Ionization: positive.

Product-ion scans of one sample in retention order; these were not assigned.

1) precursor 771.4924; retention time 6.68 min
strong (>30%): 771.497
medium (5-30%): 351.656 531.988 647.904 413.685 447.265 253.157 445.360 297.175 184.080 661.740 167.073 344.889 399.291 596.043 691.709 301.143 365.113 397.271 536.210 562.795 596.213

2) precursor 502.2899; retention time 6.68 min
strong (>30%): 415.259 500.375 451.281 499.377 397.251 433.274 432.481 389.452 341.302 303.116
medium (5-30%): 398.243 417.254 480.307 326.876 257.128 302.153 231.159 373.127 394.871 254.064 250.108 233.156

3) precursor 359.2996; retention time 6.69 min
strong (>30%): 135.118 149.136 121.103 107.086 123.119 133.103 195.137 181.130 163.148 175.153 153.096 177.167 189.165
medium (5-30%): 221.156 191.181 182.125 159.118 191.145 91.053 109.102 275.152 149.099

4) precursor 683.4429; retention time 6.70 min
strong (>30%): 683.442
medium (5-30%): 258.151 263.198 359.300 366.211 637.416 451.040 360.297 153.047 222.061 363.210 556.268 211.105 187.146 193.120 151.118 196.155 239.135 481.111 163.153 660.441 205.099

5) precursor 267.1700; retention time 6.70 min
strong (>30%): 97.991 163.149 161.135 134.944 123.116 253.116 147.119 226.139 109.103 213.168 224.124 164.079 205.028 133.103 135.127 137.051 121.037 179.017 241.203 189.120 232.945 199.121

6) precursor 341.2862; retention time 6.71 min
strong (>30%): 135.046 239.133 257.147 275.157 161.132 213.166 119.084 107.089 323.278 258.150 131.087 152.961 242.199 341.287 145.099 173.132 289.150 227.187 258.921 151.037 159.120 135.120

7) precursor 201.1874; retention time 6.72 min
strong (>30%): 158.970 140.961 122.951 150.957 156.976 95.093
medium (5-30%): 176.982 131.973 115.054 145.070 155.090 120.950 100.076 139.116 178.990 128.961 130.869 96.941 127.012 97.102 118.043 131.083

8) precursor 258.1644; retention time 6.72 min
strong (>30%): 239.134 109.100 149.131 191.112 218.945 159.116 242.205 200.105 255.210 185.045 254.086 116.000 185.100 137.056 144.063 176.161 158.053 237.870 242.159 97.993 93.068 133.103

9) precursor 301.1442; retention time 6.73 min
strong (>30%): 257.146 239.135 258.152 275.158 215.106 271.122 179.110 161.135 207.085
medium (5-30%): 141.067 212.234 158.003 227.065 253.074 146.101 277.178 241.122 265.116 153.022 189.164 93.071 192.016

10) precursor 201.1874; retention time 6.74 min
strong (>30%): 158.968 122.950 176.983 120.954 109.100 144.999 96.937 156.983 141.962 138.964 159.970
medium (5-30%): 149.097 130.899 177.993 155.973 194.994 97.994 140.964 174.982 169.096 151.956 141.178

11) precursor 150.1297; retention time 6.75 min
strong (>30%): 135.105 134.098
medium (5-30%): 120.082 150.130 136.110 108.081 106.066
weak (<5%): 93.074 121.086 148.117

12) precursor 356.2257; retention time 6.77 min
strong (>30%): 135.046
medium (5-30%): 149.131 131.052 132.054 135.119 161.062 199.143 107.089 136.049 103.054 163.151 230.936 203.190 185.099 175.077 215.102 121.101 162.066 187.081 147.116 241.014 129.020

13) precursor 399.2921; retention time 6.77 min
strong (>30%): 149.133 213.169 107.083 163.145 289.225 263.204 95.087 275.151 161.132 135.117 175.148 109.106 203.185 160.134 221.086 318.890 93.071 242.906 249.070 323.296 250.193 189.164

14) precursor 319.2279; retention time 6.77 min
strong (>30%): 239.139 239.094 134.944 257.140 275.158 131.004 107.087 207.999 222.147 249.903 304.847 144.061 230.939 117.045 154.001 315.164 159.088 213.878 203.077 247.098 286.891 289.149

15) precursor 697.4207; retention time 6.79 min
strong (>30%): 697.423
medium (5-30%): 372.662 579.772 449.237 609.318 135.002 181.108 294.153 426.842 250.939 358.982 554.081 341.203 536.851 635.778 580.107 613.372 433.218 560.743 596.787 323.309 409.369

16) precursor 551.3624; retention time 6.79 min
strong (>30%): 551.360
medium (5-30%): 451.492 452.021 452.491 229.078 464.568 532.314 320.905 404.139 196.931 433.086 549.331 459.055 467.334 518.710
weak (<5%): 167.112 468.333 486.663 348.777 211.009 264.925 333.250

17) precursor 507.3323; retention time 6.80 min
strong (>30%): 507.335
weak (<5%): 235.170 446.192 423.510 224.959 181.057 388.902 120.971 279.100 323.227 364.919 382.196 414.847 196.981 264.902 402.995 422.839 434.287 212.925 387.855 495.315 156.080

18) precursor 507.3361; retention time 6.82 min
strong (>30%): 507.333
medium (5-30%): 274.890 459.290 439.258 186.097 210.082 409.812 433.197 150.136 281.109 123.112 406.916 354.884 120.967 127.041 277.212 485.171 335.193 371.177 375.827 403.179 185.137

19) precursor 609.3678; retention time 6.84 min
strong (>30%): 609.369
medium (5-30%): 463.119 137.135 373.708 563.258 606.369 135.006 539.284 403.275 561.224 199.118 455.374 552.372 343.250 360.133 435.794 416.271 198.978 379.249 435.213 459.742 191.098

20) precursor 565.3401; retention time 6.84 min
strong (>30%): 565.340
medium (5-30%): 523.345 524.362 514.706 378.068 405.200 505.335 183.044 258.109 285.110 345.280 488.508 264.899 280.902 446.874 448.301 496.720 563.268 431.251 479.354 502.864 317.010

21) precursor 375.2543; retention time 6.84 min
strong (>30%): 375.254 294.902 119.087 109.103 159.123 276.893 173.139 135.122 131.088 357.289
medium (5-30%): 175.150 293.730 358.285 149.133 312.916 330.911 249.109 183.125 348.884 197.915 205.099 338.857

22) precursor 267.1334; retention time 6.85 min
strong (>30%): 207.123 225.134 234.142 216.131 198.119
medium (5-30%): 240.128 210.117 144.951 214.129 170.105 171.089 97.067 169.026 192.963 197.121 230.156 107.050 161.082 187.108 207.212 231.813 123.011

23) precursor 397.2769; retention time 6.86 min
strong (>30%): 397.277 339.224 135.119 353.202 235.173 353.038 107.085 206.930 302.870 109.105 347.062 105.070 214.102 153.037 361.070 321.220 354.213 145.104 207.142 270.146 261.136 229.058

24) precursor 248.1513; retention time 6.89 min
strong (>30%): 225.136 207.123 174.102 187.154 216.129 198.119 159.118 107.086 215.186 121.105 234.140
medium (5-30%): 155.083 164.112 175.154 203.103 165.093 206.122 161.135 184.112 208.126 215.141 97.994

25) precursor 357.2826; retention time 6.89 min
strong (>30%): 135.045 121.102 187.075
medium (5-30%): 175.151 195.957 241.196 107.088 215.187 252.876 353.225 328.843 158.933 245.125 167.009 173.139 160.888 225.132 248.038 93.075 146.072 136.047 105.072

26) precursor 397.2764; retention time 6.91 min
strong (>30%): 339.222 321.216 357.233 340.230 355.192 337.189 309.185 335.165 358.245 351.228 215.189
medium (5-30%): 283.118 227.060 184.991 216.122 126.989 193.170 272.996 334.900 136.119 245.141 279.077

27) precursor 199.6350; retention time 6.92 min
strong (>30%): 158.972 176.981 156.964 140.960 168.966
medium (5-30%): 181.985 143.009 134.946 174.974 157.963 167.041 121.030 97.002 132.995 114.945 122.950 110.977 194.997 160.966 195.081 105.005 114.091

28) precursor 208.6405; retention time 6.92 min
strong (>30%): 195.072 167.040 185.050 199.066 181.057 153.024 109.099 176.983 119.017 171.034
medium (5-30%): 203.061 106.064 139.006 169.018 199.107 123.013 107.091 110.979 158.969 205.043 133.098 187.056

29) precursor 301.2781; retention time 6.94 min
strong (>30%): 283.159 97.066 149.133 159.035 97.102 205.895 187.105 185.096 206.201 221.140 241.113 94.071 257.048 272.112 125.101 107.083 269.150 211.163
medium (5-30%): 93.073 151.047 124.064

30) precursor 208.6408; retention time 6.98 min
strong (>30%): 195.071 185.050 199.066
medium (5-30%): 168.965 170.964 125.987 149.014 181.055 189.052 94.074 139.008 149.138 143.946 95.098 171.035 176.986 177.026 111.051 133.038 110.971 145.011 122.949

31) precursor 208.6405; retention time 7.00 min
strong (>30%): 195.071 186.967 133.039 185.050 167.043
medium (5-30%): 181.056 153.017 172.958 189.049 95.089 123.048 164.115 143.092 199.064 126.953 151.009 99.023 185.145 109.100 143.999 153.126 125.985

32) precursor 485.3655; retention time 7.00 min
strong (>30%): 485.366
medium (5-30%): 321.285 357.238 385.886 177.118 459.260 375.040 322.283 412.398 449.701 260.162 430.224 466.298 411.042 187.037 409.655 355.180 358.249 357.069 302.901 446.259
weak (<5%): 204.072

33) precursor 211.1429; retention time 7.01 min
strong (>30%): 209.087 195.073 199.066 181.056 140.964 185.057 167.040 184.969 142.106 139.008 179.972 148.985 137.033 152.098 159.106 175.957 203.059 93.077 146.105 205.056 134.946 175.032

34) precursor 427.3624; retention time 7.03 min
strong (>30%): 339.225 165.093 321.212 357.235 340.231
medium (5-30%): 137.099 177.170 166.093 338.012 311.295 359.263 138.137 271.240 417.824 125.095 299.192 321.239 368.895 298.184 357.863 387.251 117.072

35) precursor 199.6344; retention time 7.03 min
strong (>30%): 158.972 122.949 176.982 156.981
medium (5-30%): 140.962 138.952 181.047 158.113 185.048 177.988 159.081 173.118 174.977 172.109 134.936 183.947 115.063 137.947 121.076 155.110 156.177 187.071

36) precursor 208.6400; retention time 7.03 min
strong (>30%): 164.117 159.106 168.109 132.090 158.972 146.107 155.113 172.112 186.967 140.958 176.981 171.068 115.063 187.125 114.072 145.092 129.076 140.110 121.098 125.054 148.092 111.066

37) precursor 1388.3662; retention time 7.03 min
strong (>30%): 467.355 944.001 468.358
medium (5-30%): 1258.179 283.131 1281.689 466.345 467.412 1210.717 485.316 1361.870 944.997 484.571 487.985 707.326 467.700 469.354 945.049 1082.026 945.126 1276.941 178.108

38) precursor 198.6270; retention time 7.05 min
strong (>30%): 140.964 158.969 176.980 138.952 174.974 156.964 175.975 134.944 96.945 159.107 137.093 192.985 162.938 127.007 136.939 164.117 158.098 134.071 173.115
medium (5-30%): 177.039 96.058 111.061

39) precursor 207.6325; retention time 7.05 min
strong (>30%): 173.121 164.116 182.125 159.106 115.058 160.106 172.116 167.122 141.096 134.064 129.074 183.954 158.123 140.963 128.993 155.114 176.985 158.191 184.120 98.034 186.968 193.088

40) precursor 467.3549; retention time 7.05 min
strong (>30%): 339.228 467.349 278.864 403.855 385.151 225.951 281.254 302.890 352.883 359.242 373.244 281.079 313.219 235.207 393.199 270.876 364.854 459.204 397.255 162.140 435.184 167.099

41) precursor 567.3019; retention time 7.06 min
strong (>30%): 567.305 137.133 537.260
medium (5-30%): 539.325 107.968 302.184 495.295 403.815 447.244 232.972 485.359 142.945 346.806 458.156 507.382 511.258 444.848 451.860 477.308 509.287 373.227 390.851

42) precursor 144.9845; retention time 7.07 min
strong (>30%): 106.005 121.968 103.956 104.011 124.016 133.963 131.964 106.962 125.989 122.022
medium (5-30%): 97.990 124.968 105.015 123.965 104.956 124.113

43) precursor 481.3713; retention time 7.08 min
strong (>30%): 481.369 311.127 191.107 401.766 414.847 329.118 397.304 330.922 376.997 185.142 339.059 119.085 133.103 393.239 186.070 95.083 321.269 155.013 175.153 259.168 343.235 448.794

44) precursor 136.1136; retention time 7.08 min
strong (>30%): 121.090 133.982 120.083 88.954 122.092 131.072 128.909
medium (5-30%): 116.932

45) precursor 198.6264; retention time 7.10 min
strong (>30%): 156.966 158.973 140.960 174.975 138.954 175.975 176.984
medium (5-30%): 171.968 177.984 140.073 98.006 171.100 141.960 97.992 115.005 150.964 157.956 182.990 134.949 143.951 107.091 137.952

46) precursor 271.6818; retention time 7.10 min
strong (>30%): 188.927 253.157 251.172 166.176 160.071 188.100 260.178 240.937 182.937 215.967 233.158 147.067 228.158 221.044 121.102 141.145 168.122 192.918 205.048 163.005 227.160 107.086

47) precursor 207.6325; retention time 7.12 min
strong (>30%): 187.119 159.104 131.056 168.111
medium (5-30%): 123.121 113.064 122.049 150.099 178.112 169.109 140.081 145.098 188.125 109.102 116.049 149.087 122.069 163.108 181.059 196.121 160.099 141.093

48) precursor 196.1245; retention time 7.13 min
strong (>30%): 156.966 131.073 178.113 174.975 159.105 170.964 122.072 123.013 187.119 113.063 146.105 154.102 157.051
medium (5-30%): 105.072 125.061 171.032 155.112 163.112 109.100 187.165 167.076 179.044

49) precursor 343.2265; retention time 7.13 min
strong (>30%): 343.224 249.112 111.111 337.211 97.067 122.009 248.945 174.112 263.130 237.100 296.143 255.169
medium (5-30%): 239.099 231.108 109.098 149.055 211.079 341.200 301.966 123.121 229.085 245.113

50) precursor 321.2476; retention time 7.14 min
strong (>30%): 321.244 165.091 95.087 227.136 249.112 202.125 188.068 129.029 213.123 183.070 217.102 107.086 203.107 280.262 235.108 244.095 141.024 199.081 187.029 133.124 173.047 109.069

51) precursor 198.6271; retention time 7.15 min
strong (>30%): 168.112 123.118 150.102 140.080 195.065 174.972 158.971 122.048 140.961 158.161 142.080 126.047 131.051 151.015 132.087 141.093 169.113 149.099 178.111 113.067 187.119 150.959

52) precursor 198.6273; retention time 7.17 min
strong (>30%): 156.966 174.973 158.973 138.954 176.984 192.989
medium (5-30%): 123.121 170.127 194.911 197.121 171.038 175.012 181.130 134.944 153.026 122.948 149.082 113.063 139.013 169.111 159.101 170.094

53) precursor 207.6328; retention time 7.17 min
strong (>30%): 187.119 150.101 160.104 141.095 168.111 113.044 156.099 169.108 178.114 159.103 131.077 95.084 113.061
medium (5-30%): 123.118 183.070 122.053 115.041 140.079 140.961 138.067 111.017 123.086

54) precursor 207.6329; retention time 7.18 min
strong (>30%): 150.099 168.109 187.118 169.106 159.103 178.112 141.094 138.083 198.013 132.091 193.093 165.101 125.987 147.093 129.077 149.084
medium (5-30%): 123.119 115.043 196.124 104.058 124.997 122.050

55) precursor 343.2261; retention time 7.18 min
strong (>30%): 343.227
medium (5-30%): 227.080 252.123 216.892 294.870 258.118 255.882 271.158 224.014 285.171 288.897 249.117 245.892 136.928 216.934 119.087 203.063 300.912 254.921 302.849 163.020 251.132

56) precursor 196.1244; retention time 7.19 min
strong (>30%): 174.972 138.953 122.075 109.103 169.140 98.990 150.102 182.157
medium (5-30%): 187.119 90.025 141.093 167.034 168.080 100.990 156.966 178.118 138.081 157.970 140.965 139.941 185.018 125.966

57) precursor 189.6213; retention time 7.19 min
strong (>30%): 149.121 104.059 150.102 113.071 173.123 149.028 182.977
medium (5-30%): 163.109 140.061 160.923 177.100 187.116 131.051 121.107 137.028 154.976 146.084 147.033 151.006 132.912 159.035 129.022

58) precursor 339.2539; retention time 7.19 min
strong (>30%): 337.217 107.973 281.005 252.142 201.122 309.176 123.126 199.067 168.109 194.908 123.013 156.929 202.089 206.982 276.913 106.072 206.141 256.171 262.875 243.055 280.945 313.927

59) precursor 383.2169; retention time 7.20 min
strong (>30%): 355.219 337.210 249.120 373.232 356.222 314.838 343.227 349.892 98.976 241.135 357.257 125.030
medium (5-30%): 318.848 239.078 242.862 215.097 233.073 338.215 362.233 375.248 135.048 173.058

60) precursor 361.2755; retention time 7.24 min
strong (>30%): 316.882 299.185 320.892 259.902 336.915 248.035 134.076 291.898 111.118 133.068 189.090 356.238 275.128 299.904 253.902 219.002 343.219 208.022 295.910 330.889 331.135 305.156

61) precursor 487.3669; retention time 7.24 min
strong (>30%): 487.369
medium (5-30%): 232.936 485.367 380.036 340.222 368.169 244.030 337.229 432.825 419.190 121.120 420.807 203.114 159.053 182.052 234.097 397.164 443.365 420.509 366.876 411.142 322.279

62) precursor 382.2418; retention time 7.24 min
strong (>30%): 135.048 295.202 355.223 382.243 124.078 145.066 277.183 313.213 147.113
medium (5-30%): 334.876 301.144 146.074 208.183 131.049 309.108 218.128 302.852 176.084 195.131 107.048 109.107 159.063

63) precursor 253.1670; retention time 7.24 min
strong (>30%): 230.934 212.939 182.964 118.000 223.023 236.950 130.064 194.947 158.929 202.123 202.950 199.062 124.086 112.997 179.060 185.904 213.925 214.915 125.993 120.032 172.085 182.926
